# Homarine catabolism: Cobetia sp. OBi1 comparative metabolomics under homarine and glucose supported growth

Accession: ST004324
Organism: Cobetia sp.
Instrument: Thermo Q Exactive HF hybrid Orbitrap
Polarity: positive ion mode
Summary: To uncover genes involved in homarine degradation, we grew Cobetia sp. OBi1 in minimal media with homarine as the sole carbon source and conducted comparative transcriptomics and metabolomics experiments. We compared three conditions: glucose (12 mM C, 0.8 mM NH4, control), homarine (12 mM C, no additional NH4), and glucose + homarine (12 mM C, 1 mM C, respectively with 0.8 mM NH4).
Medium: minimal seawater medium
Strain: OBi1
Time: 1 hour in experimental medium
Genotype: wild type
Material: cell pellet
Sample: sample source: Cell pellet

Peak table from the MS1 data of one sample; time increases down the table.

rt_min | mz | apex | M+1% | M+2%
0.29 | 368.098 | 1.6e4 | - | -
0.29 | 150.092 | 1.0e4 | - | -
0.29 | 218.212 | 1.0e4 | - | -
0.29 | 237.946 | 1.0e4 | - | -
0.29 | 140.986 | 9.3e3 | - | -
0.29 | 461.273 | 9.1e3 | - | -
0.29 | 188.958 | 8.1e3 | - | -
0.29 | 227.109 | 8.1e3 | - | -
0.31 | 339.088 | 2.7e4 | - | -
0.31 | 536.166 | 2.2e4 | - | -
0.31 | 400.888 | 1.7e4 | - | -
0.31 | 80.027 | 1.2e4 | - | -
0.31 | 318.191 | 9.8e3 | - | -
0.31 | 85.040 | 9.4e3 | - | -
0.31 | 320.207 | 9.1e3 | - | -
0.31 | 181.015 | 9.1e3 | - | -
0.33 | 106.066 | 2.3e4 | - | -
0.33 | 123.081 | 1.5e4 | - | -
0.33 | 126.077 | 9.4e3 | - | -
0.34 | 357.968 | 3.6e4 | - | -
0.34 | 149.117 | 1.0e4 | - | -
0.34 | 239.150 | 9.2e3 | - | -
0.34 | 346.223 | 9.1e3 | - | -
0.36 | 394.353 | 8.8e3 | - | -
0.36 | 120.091 | 8.6e3 | - | -
0.41 | 199.181 | 2.1e4 | - | -
0.41 | 108.058 | 1.4e4 | - | -
0.41 | 193.002 | 9.0e3 | - | -
0.41 | 188.025 | 8.8e3 | - | -
0.41 | 151.097 | 8.2e3 | - | -
0.43 | 335.978 | 2.5e4 | - | -
0.43 | 212.033 | 1.1e4 | - | -
0.44 | 352.233 | 8.2e3 | - | -
0.48 | 135.102 | 1.2e4 | - | -
0.49 | 339.346 | 9.4e3 | - | -
0.49 | 150.113 | 9.0e3 | - | -
0.49 | 168.123 | 8.6e3 | - | -
0.51 | 294.952 | 1.8e4 | - | -
0.51 | 129.066 | 1.1e4 | - | -
0.51 | 159.169 | 8.9e3 | - | -
0.53 | 189.020 | 8.0e3 | - | -
0.54 | 482.405 | 1.0e4 | - | -
0.54 | 354.940 | 8.5e3 | - | -
0.54 | 306.191 | 8.4e3 | - | -
0.56 | 234.918 | 8.7e3 | - | -
0.56 | 310.926 | 8.1e3 | - | -
0.58 | 721.508 | 8.5e3 | - | -
0.61 | 318.028 | 1.9e4 | - | -
0.63 | 475.298 | 1.0e4 | - | -
0.66 | 384.359 | 9.3e3 | - | -
0.66 | 310.061 | 8.7e3 | - | -
0.68 | 383.114 | 4.0e4 | - | -
0.68 | 443.032 | 1.1e4 | - | -
0.68 | 139.095 | 9.0e3 | - | -
0.68 | 218.154 | 8.9e3 | - | -
0.70 | 291.273 | 1.0e4 | - | -
0.71 | 123.080 | 1.2e4 | - | -
0.71 | 493.327 | 1.1e4 | - | -
0.71 | 526.432 | 9.3e3 | - | -
0.71 | 312.910 | 8.1e3 | - | -
0.76 | 147.081 | 9.8e3 | - | -
0.78 | 241.060 | 2.2e4 | - | -
0.78 | 237.946 | 1.0e4 | - | -
0.80 | 199.144 | 8.5e3 | - | -
0.81 | 288.254 | 1.6e4 | - | -
0.81 | 359.054 | 9.9e3 | - | -
0.85 | 396.110 | 8.4e3 | - | -
0.85 | 282.031 | 8.2e3 | - | -
0.87 | 279.019 | 1.4e4 | - | -
0.87 | 442.869 | 9.0e3 | - | -
0.87 | 189.135 | 8.2e3 | - | -
0.87 | 359.205 | 7.9e3 | - | -
0.88 | 208.181 | 8.1e3 | - | -
0.90 | 81.045 | 6.1e4 | - | -
0.92 | 288.944 | 1.3e4 | - | -
0.92 | 186.149 | 8.1e3 | - | -
0.97 | 182.191 | 8.6e3 | - | -
0.97 | 721.507 | 8.4e3 | - | -
0.98 | 123.081 | 1.6e4 | - | -
0.98 | 231.251 | 1.0e4 | - | -
0.98 | 526.432 | 9.2e3 | - | -
1.00 | 123.100 | 1.0e4 | - | -
1.07 | 153.091 | 9.7e3 | - | -
1.09 | 354.940 | 9.9e3 | - | -
1.12 | 447.347 | 1.6e4 | - | -
1.12 | 355.103 | 9.0e3 | - | -
1.12 | 310.926 | 7.9e3 | - | -
1.14 | 438.379 | 1.2e4 | - | -
1.14 | 399.972 | 9.9e3 | - | -
1.14 | 226.211 | 9.5e3 | - | -
1.14 | 293.018 | 8.0e3 | - | -
1.15 | 239.945 | 8.5e3 | - | -
1.15 | 67.042 | 8.3e3 | - | -
1.15 | 258.243 | 7.9e3 | - | -
1.17 | 241.004 | 9.8e3 | - | -
1.19 | 123.081 | 1.5e4 | - | -
1.19 | 199.049 | 1.3e4 | - | -
1.19 | 193.095 | 9.9e3 | - | -
1.19 | 166.059 | 9.6e3 | - | -
1.19 | 474.894 | 9.1e3 | - | -
1.22 | 420.332 | 1.4e4 | - | -
1.22 | 552.871 | 8.7e3 | - | -
1.22 | 136.087 | 8.3e3 | - | -
1.24 | 67.030 | 8.5e3 | - | -
1.27 | 316.321 | 8.9e3 | - | -
1.29 | 251.985 | 1.0e4 | - | -
1.34 | 364.233 | 9.2e3 | - | -
1.38 | 792.575 | 7.2e4 | 50 | 12
1.38 | 780.574 | 4.3e4 | 48 | -
1.38 | 766.559 | 4.1e4 | 36 | -
1.38 | 140.082 | 3.5e4 | - | -
1.38 | 563.504 | 3.1e4 | 41 | -
1.38 | 549.488 | 2.4e4 | 45 | -
1.38 | 145.097 | 1.7e4 | - | -
1.38 | 575.504 | 1.5e4 | - | -
1.38 | 117.066 | 1.5e4 | - | -
1.38 | 735.517 | 1.3e4 | - | -
1.38 | 589.520 | 1.1e4 | - | -
1.38 | 678.507 | 1.1e4 | - | -
1.38 | 211.108 | 8.2e3 | - | -
1.38 | 603.535 | 8.1e3 | - | -
1.39 | 778.560 | 7.9e4 | 47 | -
1.39 | 338.056 | 5.1e4 | - | -
1.39 | 757.498 | 1.5e4 | - | -
1.39 | 820.606 | 1.1e4 | - | -
1.39 | 736.516 | 9.8e3 | - | -
1.43 | 716.523 | 7.3e4 | 47 | -
1.43 | 704.523 | 4.2e4 | 46 | -
1.43 | 718.538 | 2.9e4 | - | -
1.43 | 123.080 | 1.5e4 | - | -
1.43 | 108.058 | 1.2e4 | - | -
1.43 | 756.518 | 1.2e4 | - | -
1.44 | 730.539 | 7.1e4 | 42 | 18
1.44 | 744.554 | 1.9e4 | - | -
1.44 | 199.144 | 9.9e3 | - | -
1.44 | 94.046 | 8.1e3 | - | -
1.46 | 844.511 | 4.9e4 | 42 | -
1.46 | 391.285 | 3.7e4 | 30 | -
1.46 | 870.526 | 2.5e4 | 38 | -
1.46 | 466.176 | 2.1e4 | - | -
1.46 | 628.196 | 2.0e4 | - | -
1.46 | 682.364 | 1.9e4 | - | -
1.46 | 654.332 | 1.5e4 | - | -
1.46 | 293.191 | 1.1e4 | - | -
1.46 | 336.326 | 9.7e3 | - | -
1.46 | 703.214 | 9.6e3 | - | -
1.46 | 663.454 | 9.1e3 | - | -
1.46 | 355.102 | 8.7e3 | - | -
1.46 | 442.869 | 7.9e3 | - | -
1.48 | 436.343 | 5.8e4 | 34 | -
1.48 | 554.177 | 2.2e4 | 57 | -
1.48 | 560.471 | 1.8e4 | - | -
1.48 | 480.158 | 1.6e4 | - | -
1.48 | 858.526 | 1.6e4 | - | -
1.48 | 664.491 | 1.2e4 | - | -
1.48 | 316.285 | 1.1e4 | - | -
1.50 | 812.656 | 3.6e4 | 59 | -
1.50 | 840.687 | 3.1e4 | 68 | -
1.50 | 169.086 | 1.8e4 | - | -
1.50 | 494.260 | 1.7e4 | - | -
1.50 | 288.217 | 1.5e4 | - | -
1.50 | 358.295 | 1.0e4 | - | -
1.50 | 721.506 | 9.8e3 | - | -
1.50 | 532.440 | 9.8e3 | - | -
1.50 | 596.465 | 8.4e3 | - | -
1.51 | 119.086 | 2.2e4 | - | -
1.51 | 330.264 | 2.1e4 | - | -
1.51 | 356.243 | 1.1e4 | - | -
1.53 | 370.296 | 9.7e3 | - | -
1.53 | 332.186 | 9.7e3 | - | -
1.53 | 320.207 | 9.2e3 | - | -
1.53 | 165.114 | 9.1e3 | - | -
1.55 | 408.223 | 4.8e4 | - | -
1.55 | 380.192 | 2.7e4 | - | -
1.55 | 269.211 | 1.5e4 | - | -
1.55 | 360.181 | 1.3e4 | - | -
1.55 | 135.081 | 9.3e3 | - | -
1.55 | 318.228 | 9.1e3 | - | -
1.55 | 132.965 | 8.3e3 | - | -
1.55 | 129.066 | 7.9e3 | - | -
1.56 | 300.217 | 5.9e4 | 16 | -
1.56 | 304.176 | 4.3e4 | - | -
1.56 | 255.159 | 1.9e4 | - | -
1.56 | 243.183 | 1.5e4 | - | -
1.56 | 332.280 | 1.4e4 | - | -
1.56 | 302.233 | 1.1e4 | - | -
1.56 | 139.095 | 7.9e3 | - | -
1.56 | 234.918 | 7.8e3 | - | -
1.58 | 332.207 | 1.1e4 | - | -
1.60 | 272.186 | 2.1e4 | - | -
1.60 | 348.202 | 1.5e4 | - | -
1.60 | 281.139 | 1.3e4 | - | -
1.60 | 272.259 | 1.2e4 | - | -
1.62 | 387.181 | 2.1e4 | - | -
1.62 | 445.234 | 1.9e4 | - | -
1.62 | 105.070 | 1.2e4 | - | -
1.63 | 404.207 | 3.9e4 | 30 | -
1.63 | 475.298 | 8.6e3 | - | -
1.63 | 78.956 | 8.3e3 | - | -
1.65 | 123.081 | 1.8e4 | - | -
